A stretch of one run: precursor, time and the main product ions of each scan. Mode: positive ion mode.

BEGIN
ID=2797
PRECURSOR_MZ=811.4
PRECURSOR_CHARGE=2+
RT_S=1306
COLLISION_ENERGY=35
peak_mz,rel. int.
665.8,9
666.5,13
680.1,61
681.0,8
722.3,8
723.0,11
736.6,100
737.6,24
788.0,8
788.7,12
1164.5,16
1165.7,11
1221.6,7
1222.6,8
END

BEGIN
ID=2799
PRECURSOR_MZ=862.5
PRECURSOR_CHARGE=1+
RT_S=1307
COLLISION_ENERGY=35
peak_mz,rel. int.
390.3,4
408.4,19
409.4,5
570.5,5
571.5,2
716.5,100
717.5,43
718.6,9
END

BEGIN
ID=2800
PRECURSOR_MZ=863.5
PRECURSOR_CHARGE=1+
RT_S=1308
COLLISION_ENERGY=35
peak_mz,rel. int.
376.4,2
390.4,3
408.3,21
409.4,5
570.5,4
716.5,100
717.5,37
718.6,11
END

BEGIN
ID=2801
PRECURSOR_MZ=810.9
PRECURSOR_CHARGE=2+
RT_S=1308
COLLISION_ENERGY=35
peak_mz,rel. int.
666.2,30
680.1,100
681.0,17
722.7,30
727.7,10
736.4,89
737.1,96
788.1,20
793.5,13
1065.6,12
1164.6,30
1165.6,19
1221.7,13
1222.7,10
END

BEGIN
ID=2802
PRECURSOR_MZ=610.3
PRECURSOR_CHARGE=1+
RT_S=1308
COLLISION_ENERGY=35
peak_mz,rel. int.
195.1,21
236.2,8
365.2,12
366.3,6
368.3,9
396.5,7
397.2,100
398.3,26
399.2,5
436.3,15
448.3,95
449.4,27
577.3,21
578.4,7
END

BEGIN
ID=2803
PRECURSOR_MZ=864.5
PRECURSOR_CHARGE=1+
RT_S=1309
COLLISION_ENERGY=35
peak_mz,rel. int.
390.4,3
408.3,18
409.4,5
570.4,6
716.5,100
717.5,38
718.5,12
719.6,2
END

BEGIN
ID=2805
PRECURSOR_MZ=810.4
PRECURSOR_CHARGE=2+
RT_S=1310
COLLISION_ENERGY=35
peak_mz,rel. int.
665.9,10
666.6,11
680.1,59
680.9,10
722.4,10
723.1,12
736.7,100
737.6,22
788.1,18
793.5,6
1065.6,7
1164.6,19
1165.6,16
1221.6,8
END

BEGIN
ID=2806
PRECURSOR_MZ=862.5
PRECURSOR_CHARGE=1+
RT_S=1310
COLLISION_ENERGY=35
peak_mz,rel. int.
376.4,2
390.4,3
408.3,19
409.3,7
570.4,6
716.5,100
717.6,31
718.5,8
END

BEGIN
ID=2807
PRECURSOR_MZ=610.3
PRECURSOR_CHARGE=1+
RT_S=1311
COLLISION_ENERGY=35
peak_mz,rel. int.
195.0,20
236.2,8
365.3,10
368.2,11
396.7,7
397.3,94
398.3,23
436.2,12
437.3,5
448.2,100
449.3,28
450.3,4
577.3,26
578.4,8
END

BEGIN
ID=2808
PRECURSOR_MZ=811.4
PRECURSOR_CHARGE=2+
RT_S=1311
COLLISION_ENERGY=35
peak_mz,rel. int.
666.1,24
680.1,90
681.0,13
722.6,23
727.7,8
736.4,85
737.1,100
738.0,13
788.1,26
1065.5,12
1066.5,8
1164.7,27
1165.6,14
1221.6,13
END

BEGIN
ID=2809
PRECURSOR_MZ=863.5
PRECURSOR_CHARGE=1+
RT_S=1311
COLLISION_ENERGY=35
peak_mz,rel. int.
390.3,4
408.3,24
409.4,8
570.5,4
716.5,100
717.6,39
718.6,8
719.2,2
END

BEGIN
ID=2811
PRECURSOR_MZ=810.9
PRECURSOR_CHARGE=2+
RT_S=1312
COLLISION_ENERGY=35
peak_mz,rel. int.
666.1,17
667.0,7
680.1,55
681.0,12
722.3,9
723.2,17
736.6,100
737.6,20
788.1,14
793.2,9
1065.6,9
1164.6,17
1165.6,12
1221.6,7
END

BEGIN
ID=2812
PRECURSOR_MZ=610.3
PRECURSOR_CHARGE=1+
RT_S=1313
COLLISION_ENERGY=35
peak_mz,rel. int.
195.0,16
236.1,7
365.2,12
366.3,4
368.3,10
397.3,100
398.3,22
436.2,14
437.3,3
448.3,93
449.3,21
450.3,4
577.3,24
578.2,9
END

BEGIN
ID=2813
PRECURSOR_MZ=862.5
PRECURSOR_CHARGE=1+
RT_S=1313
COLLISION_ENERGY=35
peak_mz,rel. int.
378.4,2
390.3,3
392.5,3
408.4,20
409.3,7
570.6,6
716.5,100
717.4,44
718.5,8
END

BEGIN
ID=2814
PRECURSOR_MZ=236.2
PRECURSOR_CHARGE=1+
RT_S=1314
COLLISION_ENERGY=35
peak_mz,rel. int.
86.1,100
87.1,6
END

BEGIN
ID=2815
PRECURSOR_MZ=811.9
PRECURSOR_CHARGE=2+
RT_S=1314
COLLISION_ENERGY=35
peak_mz,rel. int.
666.1,9
679.8,33
680.6,26
681.4,7
722.7,11
736.7,100
737.6,20
788.1,17
794.1,5
1065.5,5
1164.5,20
1165.5,8
1221.6,8
1222.7,5
END

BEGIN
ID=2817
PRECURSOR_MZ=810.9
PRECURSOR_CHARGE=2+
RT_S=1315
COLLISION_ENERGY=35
peak_mz,rel. int.
666.2,21
680.1,72
681.1,8
722.4,13
723.1,9
727.7,7
736.7,100
737.5,16
788.1,9
793.2,16
1065.5,7
1164.5,22
1165.6,14
1221.6,10
END

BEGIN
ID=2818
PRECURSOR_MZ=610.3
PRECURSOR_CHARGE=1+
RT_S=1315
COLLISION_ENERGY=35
peak_mz,rel. int.
195.2,17
236.2,11
365.2,15
366.4,5
368.2,11
397.3,100
398.3,26
436.3,13
437.3,4
448.2,100
449.3,26
450.3,6
577.4,26
578.4,7
END

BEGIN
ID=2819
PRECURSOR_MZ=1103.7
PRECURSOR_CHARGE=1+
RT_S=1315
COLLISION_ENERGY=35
peak_mz,rel. int.
339.3,9
485.3,16
486.4,11
647.3,20
648.4,11
665.3,100
666.3,49
667.6,10
892.5,13
1043.5,27
1044.4,22
1045.4,12
1083.6,21
1084.7,12
END

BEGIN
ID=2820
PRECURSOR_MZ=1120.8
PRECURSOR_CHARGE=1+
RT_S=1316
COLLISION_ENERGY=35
peak_mz,rel. int.
570.9,11
665.4,24
666.4,70
893.5,14
990.1,7
1044.5,40
1045.7,6
1084.6,22
1091.8,6
1093.8,8
1101.3,22
1102.0,24
1102.6,100
1103.9,8
END

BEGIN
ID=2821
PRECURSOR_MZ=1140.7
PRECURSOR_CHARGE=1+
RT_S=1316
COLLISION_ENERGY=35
peak_mz,rel. int.
1010.5,3
1012.7,2
1054.7,3
1081.6,100
1082.7,63
1083.6,26
1084.7,7
1111.4,2
1121.8,35
1122.7,19
1123.7,7
1124.7,3
END

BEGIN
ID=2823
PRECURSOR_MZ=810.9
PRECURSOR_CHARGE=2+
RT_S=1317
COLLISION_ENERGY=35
peak_mz,rel. int.
666.1,29
679.9,53
680.6,58
722.6,22
723.3,11
727.6,13
736.3,96
737.1,100
787.9,16
788.7,19
793.7,13
1065.4,14
1164.6,32
1165.6,15
END

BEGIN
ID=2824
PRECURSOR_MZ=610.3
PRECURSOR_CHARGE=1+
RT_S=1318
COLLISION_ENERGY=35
peak_mz,rel. int.
195.1,17
236.3,9
365.3,12
366.3,5
368.3,11
397.2,97
398.3,20
399.4,5
436.3,12
448.3,100
449.3,23
450.2,5
577.4,20
578.3,9
END

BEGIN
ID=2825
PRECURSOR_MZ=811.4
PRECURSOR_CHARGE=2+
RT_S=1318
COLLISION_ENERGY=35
peak_mz,rel. int.
666.1,26
679.8,63
680.5,76
722.6,30
727.8,15
736.4,100
737.0,94
737.6,33
788.1,28
793.6,14
1065.5,17
1164.6,40
1165.6,19
1221.6,17
END

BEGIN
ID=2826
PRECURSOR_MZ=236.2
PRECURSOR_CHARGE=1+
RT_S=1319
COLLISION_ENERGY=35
peak_mz,rel. int.
86.0,100
87.1,6
END

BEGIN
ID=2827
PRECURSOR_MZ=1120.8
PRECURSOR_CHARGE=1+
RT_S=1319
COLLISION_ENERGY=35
peak_mz,rel. int.
647.7,4
648.5,4
665.4,17
666.4,54
667.6,5
892.5,6
893.6,10
1022.7,4
1043.3,7
1044.5,37
1084.5,20
1101.6,14
1102.5,100
1103.6,9
END

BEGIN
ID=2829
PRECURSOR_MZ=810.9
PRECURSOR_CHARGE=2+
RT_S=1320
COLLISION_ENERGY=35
peak_mz,rel. int.
665.9,11
666.6,12
680.1,66
681.1,12
722.4,8
723.1,10
736.7,100
737.6,19
788.2,16
793.4,7
1065.5,8
1164.6,21
1165.6,12
1221.6,8
END

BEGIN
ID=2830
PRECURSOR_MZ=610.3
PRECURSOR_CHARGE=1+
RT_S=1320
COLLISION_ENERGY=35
peak_mz,rel. int.
195.1,16
236.2,8
365.2,12
366.3,5
368.3,9
397.3,100
398.3,20
399.2,5
436.3,12
448.2,88
449.3,24
450.3,3
577.3,23
578.5,8
END

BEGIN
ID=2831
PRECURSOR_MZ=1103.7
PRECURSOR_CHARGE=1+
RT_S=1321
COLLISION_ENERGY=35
peak_mz,rel. int.
339.2,10
485.4,16
486.4,11
607.2,13
647.4,22
648.3,10
665.3,100
666.4,38
834.6,9
892.3,18
1043.6,32
1044.5,17
1083.7,24
1084.7,14
END

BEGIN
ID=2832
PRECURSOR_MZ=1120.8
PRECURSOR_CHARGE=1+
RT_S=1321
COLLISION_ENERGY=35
peak_mz,rel. int.
665.3,21
666.4,51
860.7,6
893.4,6
1044.0,11
1044.7,29
1045.5,9
1066.5,10
1073.2,5
1084.6,20
1085.6,4
1101.4,19
1102.5,100
1103.5,10
END

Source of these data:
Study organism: Solanum melongena
Acquired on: LTQ-FT (Thermo Fisher Scientific)
Sample: tissue: flesh of fruit; organism: Solanum melongena; cultivar: Senryounigou
Study: Comparison of metabolites among eggplant fruit tissues
